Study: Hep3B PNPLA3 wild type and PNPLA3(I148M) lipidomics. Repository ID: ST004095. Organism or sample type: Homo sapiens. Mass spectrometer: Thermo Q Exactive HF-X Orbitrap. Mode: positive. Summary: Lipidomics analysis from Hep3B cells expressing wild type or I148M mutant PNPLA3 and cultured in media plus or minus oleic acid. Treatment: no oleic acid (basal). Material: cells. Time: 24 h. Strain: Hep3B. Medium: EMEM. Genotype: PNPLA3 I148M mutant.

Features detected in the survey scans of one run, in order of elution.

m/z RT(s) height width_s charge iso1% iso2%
548.475 1149 5.5e5 11 - - -
932.770 1150 3.6e6 7 1 76 -
839.652 1150 1.3e6 12 1 65 -
719.649 1150 1.3e6 116 - - -
573.488 1150 7.9e5 18 - - -
938.781 1150 5.0e5 10 - - -
873.693 1151 5.5e6 7 1 62 -
847.677 1151 3.9e6 5 1 61 -
889.668 1151 1.7e6 7 1 73 -
863.651 1151 1.3e6 4 1 47 -
898.755 1151 8.5e5 5 1 50 -
925.771 1151 6.9e5 7 - - -
1479.008 1153 8.0e5 19 - - -
910.781 1153 5.4e5 7 1 89 -
601.519 1154 2.4e6 14 1 46 -
546.285 1154 7.3e5 57 1 33 -
754.692 1155 2.6e6 5 1 57 -
1475.986 1155 2.4e6 11 1 87 -
724.681 1155 1.0e6 5 - - -
698.666 1155 9.4e5 4 - - -
384.325 1155 9.3e5 44 - - -
1454.009 1156 5.7e6 11 1 88 47
936.743 1156 3.5e6 6 1 73 24
664.696 1156 2.6e6 5 1 41 -
467.316 1156 1.2e6 5 - - -
603.440 1156 1.2e6 6 - - -
713.550 1156 1.1e6 4 1 62 -
1744.406 1156 1.1e6 4 - - -
441.299 1156 8.5e5 6 - - -
509.362 1156 7.7e5 4 - - -
591.440 1156 6.7e5 5 - - -
578.521 1156 5.5e5 11 - - -
901.647 1156 3.1e6 5 1 71 25
781.613 1156 2.0e6 4 1 43 -
671.503 1156 1.2e6 6 - - -
645.489 1156 1.2e6 6 1 53 -
535.378 1156 1.2e6 5 1 52 -
399.252 1156 1.0e6 6 - - -
739.569 1156 9.6e5 6 1 64 -
577.425 1156 9.0e5 4 - - -
659.509 1156 8.9e5 10 - - -
727.566 1156 8.7e5 5 - - -
982.785 1156 7.6e5 9 1 82 -
861.694 1156 6.5e5 10 - - -
523.378 1156 6.1e5 6 - - -
373.237 1156 5.4e5 4 - - -
830.724 1157 3.2e6 6 1 60 -
958.785 1157 2.0e6 11 1 68 -
991.715 1157 1.9e6 7 1 71 36
383.330 1157 1.8e6 5 - - -
1250.136 1157 1.4e6 5 1 75 42
1478.002 1157 1.4e6 12 - - -
1267.157 1157 1.1e6 4 1 89 46
1026.813 1157 1.1e6 6 1 60 -
761.587 1157 1.0e6 34 - - -
551.504 1157 1.0e6 6 - - -
1001.753 1157 1.0e6 9 1 89 -
856.739 1158 6.5e6 10 1 55 -
975.741 1158 4.1e6 8 1 89 -
965.699 1158 3.5e6 4 1 52 31
1000.798 1158 2.1e6 5 1 55 -
599.503 1158 9.6e5 7 1 49 -
1407.006 1158 8.7e5 18 1 96 56
892.795 1158 7.1e5 6 - - -
367.336 1158 6.9e5 4 - - -
703.540 1158 6.8e5 20 - - -
504.041 1158 6.8e5 85 - - -
557.445 1158 5.7e5 39 - - -
1022.817 1159 3.2e6 4 1 96 47
986.813 1159 8.2e5 6 1 79 -
1433.022 1160 2.7e6 11 - - -
1435.029 1160 1.0e6 11 - - -
900.763 1160 9.7e5 6 - - -
1566.417 1160 7.1e5 4 - - -
888.714 1160 5.6e5 4 - - -
1497.052 1161 3.5e6 11 1 92 44
813.685 1161 9.8e5 24 - - -
866.779 1161 9.0e5 6 - - -
785.663 1162 1.7e6 9 1 60 44
809.733 1162 1.0e6 12 - - -
535.472 1162 9.5e5 10 - - -
649.519 1162 9.3e5 6 - - -
1462.048 1162 6.5e5 13 - - -
950.779 1163 5.6e6 8 1 68 -
549.488 1163 4.9e6 8 1 41 -
1434.026 1163 2.3e6 12 - - -
895.861 1163 1.4e6 4 - - -
886.976 1163 1.3e6 7 1 63 -
902.633 1163 1.3e6 7 - - -
1721.455 1163 9.8e5 4 1 104 -
674.619 1163 6.9e5 7 - - -
1803.450 1163 6.9e5 6 - - -
1006.870 1163 6.5e5 11 - - -
223.691 1163 6.0e5 6 - - -
391.284 1163 5.7e5 91 - - -
645.629 1163 5.4e5 24 - - -
601.472 1163 5.3e5 25 - - -
495.441 1163 5.2e5 9 - - -
928.993 1163 5.1e5 10 - - -
889.668 1163 6.5e6 5 1 62 -
924.767 1163 5.3e6 5 1 48 -
523.472 1163 4.2e6 5 1 33 -
1771.474 1163 1.9e6 4 1 138 84
214.452 1163 1.5e6 12 - - -
1745.460 1163 1.4e6 4 1 151 -
851.708 1163 1.4e6 7 1 74 -
595.472 1163 1.3e6 4 1 40 -
895.654 1163 1.2e6 6 - - -
878.731 1163 1.2e6 8 - - -
895.840 1163 1.1e6 4 - - -
1777.435 1163 1.1e6 4 - - -
1797.490 1163 1.0e6 5 1 116 77
1751.420 1163 9.5e5 4 - - -
507.440 1163 8.9e5 6 - - -
1442.007 1163 8.0e5 11 - - -
223.684 1163 7.2e5 7 - - -
1001.905 1163 6.5e5 30 - - -
481.425 1163 6.1e5 5 - - -
561.488 1163 5.2e5 11 - - -
1459.037 1164 4.4e6 11 1 90 44
936.798 1164 2.7e6 9 1 71 21
623.503 1164 1.7e6 6 1 56 -
621.487 1164 9.6e5 6 - - -
804.780 1164 9.0e5 8 1 48 -
394.353 1164 8.1e5 24 - - -
352.246 1164 7.8e5 18 - - -
862.749 1164 6.4e5 15 1 70 -
400.321 1164 5.5e5 36 - - -
982.785 1165 1.1e6 4 - - -
778.764 1165 9.6e5 4 1 65 -
836.733 1165 7.4e5 7 - - -
313.273 1165 6.1e5 19 - - -
468.390 1166 8.3e5 314 - - -
726.691 1166 7.9e5 19 - - -
1000.900 1166 7.5e5 27 - - -
1002.811 1167 1.9e6 5 1 69 -
811.677 1167 1.7e6 15 1 64 -
1048.832 1167 7.3e5 6 1 96 -
239.149 1167 5.7e5 25 - - -
951.741 1168 6.8e6 11 1 60 -
1023.819 1168 3.6e6 4 - - -
967.714 1168 3.2e6 7 1 66 26
1022.815 1168 3.1e6 5 - - -
1485.051 1168 1.2e6 12 1 124 50
838.698 1168 8.8e5 15 1 46 -
988.830 1168 7.1e5 6 - - -
743.641 1168 6.1e5 10 - - -
739.702 1168 6.1e5 19 - - -
947.904 1168 6.0e5 11 - - -
547.472 1168 5.5e5 6 - - -
853.668 1168 5.5e5 8 - - -
941.700 1169 4.9e6 13 1 59 -
976.794 1169 3.6e6 7 1 55 -
1565.413 1169 2.2e6 7 1 118 66
1548.386 1169 1.1e6 5 1 86 -
1001.756 1169 1.0e6 4 1 74 47
888.763 1169 5.6e5 11 - - -
883.758 1170 7.0e6 10 - - -
856.739 1170 5.1e6 5 1 62 -
962.814 1170 1.4e6 9 1 60 -
887.709 1170 1.1e6 10 - - -
863.710 1170 9.9e5 11 - - -
882.808 1170 9.6e5 7 - - -
931.916 1170 9.2e5 5 1 66 -
1368.990 1170 8.8e5 11 1 111 -
1378.984 1170 6.3e5 9 - - -
951.884 1170 1.7e6 5 1 68 25
837.694 1170 1.5e6 11 - - -
975.742 1170 7.8e5 4 1 65 -
991.714 1170 5.4e5 4 - - -
1421.020 1171 7.0e6 13 - - -
1395.007 1171 3.3e6 12 1 86 35
968.915 1171 2.6e6 4 1 66 28
1010.818 1171 1.3e6 8 1 78 31
856.795 1171 7.4e5 8 - - -
848.765 1171 5.1e5 4 - - -
984.802 1172 2.1e6 5 1 70 -
1403.996 1172 1.1e6 11 1 119 43
888.714 1172 7.4e5 8 1 87 -
1377.984 1172 5.7e5 10 - - -
977.755 1173 2.6e6 7 1 64 20
1430.010 1173 2.4e6 9 - - -
969.836 1173 1.2e6 28 - - -
993.728 1173 9.5e5 9 1 75 -
681.595 1173 6.3e5 47 - - -
598.490 1173 5.3e5 6 - - -
1422.025 1174 6.0e6 12 1 50 18
1458.032 1174 1.0e6 13 - - -
938.817 1174 9.6e5 7 - - -
891.684 1175 4.3e6 8 1 63 29
952.797 1175 2.8e6 8 1 73 25
1250.136 1175 1.3e6 5 1 65 -
1267.160 1175 1.0e6 5 1 90 -
854.732 1175 7.8e5 5 - - -
1028.829 1175 7.1e5 7 - - -
878.316 1175 5.6e5 5 - - -
917.698 1176 3.7e6 8 1 55 30
900.773 1176 3.0e6 4 1 47 -
865.668 1176 2.7e6 4 1 51 -
1431.012 1176 2.1e6 10 - - -
1456.026 1176 2.0e6 10 - - -
599.503 1176 1.5e6 4 1 44 -
912.800 1176 1.4e6 6 1 58 -
1723.481 1176 1.2e6 4 1 90 -
597.487 1176 1.2e6 4 - - -
1452.996 1176 1.0e6 15 - - -
571.471 1176 7.7e5 4 - - -
790.589 1176 6.7e5 37 - - -
926.781 1177 4.2e6 8 1 47 22
958.785 1177 2.9e6 4 1 49 -
970.840 1177 1.0e6 25 - - -
1749.492 1177 8.9e5 5 1 91 -
1775.504 1177 8.5e5 5 1 87 -
944.715 1177 7.7e5 10 - - -
204.098 1177 7.1e5 20 - - -
1426.981 1177 6.1e5 10 - - -
625.519 1178 1.1e6 11 - - -
1478.005 1178 9.9e5 10 1 81 -
929.749 1178 9.8e5 8 1 62 -
1457.030 1178 2.0e6 10 - - -
1673.459 1178 1.7e6 7 1 144 -
939.742 1178 1.0e6 5 - - -
1679.418 1178 9.7e5 4 - - -
879.742 1178 9.0e5 7 - - -
841.668 1179 4.7e6 13 - - -
383.331 1179 2.6e6 5 - - -
1628.398 1179 1.6e6 10 1 100 -
813.905 1179 1.5e6 10 - - -
1647.442 1179 1.4e6 4 1 86 -
1499.065 1179 1.3e6 11 - - -
929.699 1179 1.0e6 4 - - -
512.301 1179 9.2e5 12 - - -
986.883 1179 8.2e5 25 - - -
604.537 1179 7.8e5 5 - - -
205.181 1179 7.3e5 9 - - -
205.075 1179 6.7e5 11 - - -
420.332 1179 5.5e5 14 - - -
815.653 1180 6.2e6 7 1 49 24
876.764 1180 5.6e6 13 1 61 -
1623.444 1180 5.4e6 8 1 107 75
520.509 1180 3.3e6 4 - - -
788.211 1180 2.1e6 5 - - -
913.726 1180 2.1e6 6 1 71 -
837.773 1180 1.9e6 5 - - -
804.780 1180 1.5e6 4 - - -
827.658 1180 1.4e6 10 1 46 -
217.105 1180 1.1e6 10 - - -
789.203 1180 9.1e5 7 - - -
663.640 1180 8.9e5 18 - - -
814.897 1180 8.2e5 9 - - -
686.657 1180 7.4e5 13 - - -
1602.379 1181 2.9e6 6 1 93 65
1576.365 1181 2.7e6 6 1 104 70
801.316 1181 2.1e6 5 - - -
968.883 1181 1.5e6 33 - - -
802.330 1181 1.4e6 4 - - -
644.494 1181 1.1e6 410 - - -
563.503 1181 9.3e5 7 - - -
452.394 1181 9.2e5 69 - - -
701.582 1181 9.1e5 10 - - -
205.186 1181 8.4e5 11 - - -
1593.345 1181 7.6e5 4 - - -
1545.397 1182 7.0e6 4 1 102 63
718.646 1182 2.6e6 153 - - -
214.454 1182 1.9e6 18 - - -
1550.351 1182 1.8e6 4 1 95 57
1519.381 1182 1.8e6 4 1 128 -
1500.072 1182 1.1e6 13 - - -
1630.405 1182 8.3e5 8 - - -
551.504 1183 6.5e6 5 1 40 -
824.734 1183 4.2e6 4 1 64 -
789.637 1183 2.5e6 5 1 56 -
1626.454 1183 1.6e6 7 - - -
906.849 1183 8.3e5 6 - - -
960.801 1184 3.3e6 7 1 77 -
878.772 1184 1.1e6 13 - - -
350.326 1184 5.4e5 15 - - -
601.519 1185 3.6e6 9 1 29 -
839.596 1185 9.6e5 9 - - -
1649.459 1185 3.0e6 11 1 103 75
1655.419 1185 1.6e6 8 - - -
338.341 1185 1.2e6 32 - - -
854.004 1185 1.1e6 7 - - -
394.352 1185 8.4e5 12 - - -
855.020 1185 6.4e5 8 - - -
1801.517 1185 6.0e5 6 - - -
1675.472 1186 2.6e6 9 1 118 63
842.672 1186 2.5e6 14 1 55 -
1725.489 1186 1.8e6 11 1 144 71
1752.509 1186 1.7e6 6 - - -
730.662 1186 1.2e6 31 - - -
760.674 1186 1.2e6 26 - - -
1680.426 1186 8.5e5 9 1 102 -
512.301 1186 7.5e5 9 - - -
1775.510 1186 7.4e5 6 1 113 104
1409.021 1186 6.9e5 10 1 101 -
211.685 1186 5.8e5 9 - - -
902.781 1187 4.3e6 12 1 75 29
573.487 1187 3.7e6 11 1 38 -
867.684 1187 3.6e6 12 1 52 -
952.795 1187 3.6e6 5 1 63 -
917.699 1187 3.3e6 5 1 65 -
1250.136 1187 2.7e6 5 1 95 43
920.769 1187 2.1e6 5 - - -
1699.474 1187 2.0e6 13 1 139 -
1461.052 1187 1.6e6 14 1 77 -
725.687 1187 1.6e6 48 - - -
930.803 1187 8.7e5 10 - - -
1730.444 1187 7.6e5 6 1 128 -
875.710 1188 6.8e6 5 1 77 -
891.683 1188 3.4e6 4 1 43 -
1267.161 1188 2.4e6 6 1 84 39
894.753 1188 1.9e6 5 1 86 -
597.488 1188 1.5e6 5 - - -
1029.788 1188 1.4e6 4 - - -
927.787 1188 1.2e6 4 - - -
1051.846 1188 1.1e6 5 1 70 -
1435.037 1188 1.1e6 15 1 85 -
761.586 1188 8.7e5 11 - - -
1230.166 1188 7.5e5 4 1 93 -
313.273 1188 7.5e5 8 - - -
330.264 1188 5.2e5 8 - - -
556.442 1189 1.3e6 428 - - -
290.269 1189 8.7e5 46 - - -
1757.466 1189 7.9e5 6 - - -
218.211 1189 7.1e5 58 - - -
246.242 1189 6.4e5 17 - - -
739.703 1189 5.9e5 6 - - -
708.609 1189 5.7e5 5 - - -
204.098 1189 5.7e5 8 - - -
1003.772 1190 3.4e6 5 1 54 -
369.351 1190 1.4e6 8 - - -
246.101 1190 1.3e6 23 - - -
1019.746 1190 1.1e6 4 - - -
1054.844 1190 1.1e6 4 1 77 -
271.151 1190 8.1e5 12 - - -
438.379 1191 1.4e6 262 - - -
1487.068 1191 7.1e5 6 - - -
681.596 1191 6.2e5 4 - - -
615.487 1191 5.6e5 7 - - -
788.615 1191 5.2e5 10 - - -
226.951 1191 5.0e5 4 - - -
759.673 1192 1.7e6 51 - - -
966.813 1192 6.5e5 4 - - -
205.075 1192 5.5e5 6 - - -
928.796 1193 3.7e6 7 1 54 -
893.699 1193 3.6e6 6 1 69 34
904.744 1193 3.0e6 6 - - -
889.726 1193 2.8e6 5 1 68 -
915.741 1193 2.0e6 5 1 78 -
986.816 1193 1.8e6 14 1 67 -
787.677 1193 1.3e6 5 1 68 -
863.710 1193 1.3e6 4 - - -
855.742 1193 1.1e6 6 - - -
905.699 1193 1.1e6 4 - - -
940.794 1193 1.0e6 4 - - -
914.812 1193 9.9e5 11 1 68 -
920.717 1193 9.6e5 4 - - -
627.534 1193 9.5e5 5 - - -
537.487 1193 8.4e5 4 - - -
931.714 1193 7.0e5 5 - - -
955.815 1193 1.4e6 5 - - -
979.768 1193 1.3e6 10 - - -
496.421 1193 1.3e6 23 - - -
1050.849 1193 1.2e6 6 - - -
746.563 1193 9.0e5 24 - - -
1423.036 1194 6.4e6 14 1 98 42
969.729 1194 4.0e6 4 1 89 38
1004.826 1194 3.9e6 4 1 64 -
977.756 1194 3.1e6 4 - - -
1397.021 1194 1.5e6 14 - - -
1406.011 1194 1.5e6 11 - - -
1728.506 1194 1.3e6 11 - - -
408.368 1194 6.3e5 10 - - -
546.284 1194 5.9e5 9 - - -
952.812 1195 4.1e6 4 - - -
603.534 1195 3.2e6 7 1 35 -
890.780 1195 1.9e6 13 1 68 -
589.519 1195 1.5e6 6 - - -
1880.572 1195 1.4e6 7 - - -
990.844 1195 1.4e6 4 - - -
352.246 1195 7.5e5 13 - - -
1449.050 1196 4.6e6 16 1 76 30
1853.556 1196 3.7e6 3 1 120 75
649.518 1196 3.5e6 5 1 44 -
214.454 1196 2.5e6 11 - - -
565.566 1196 8.2e5 13 - - -
815.783 1197 3.6e6 3 1 38 -
1739.507 1197 3.5e6 4 1 121 76
964.828 1197 3.3e6 10 1 59 -
1833.493 1197 2.5e6 3 - - -
906.762 1197 2.4e6 7 - - -
1765.522 1197 2.1e6 6 1 89 72
230.692 1197 1.8e6 6 - - -
964.909 1197 1.3e6 82 - - -
230.943 1197 1.1e6 5 - - -
628.499 1197 1.1e6 4 - - -
1713.490 1198 4.3e6 4 1 103 91
813.693 1198 4.1e6 11 - - -
563.503 1198 4.0e6 8 1 41 -
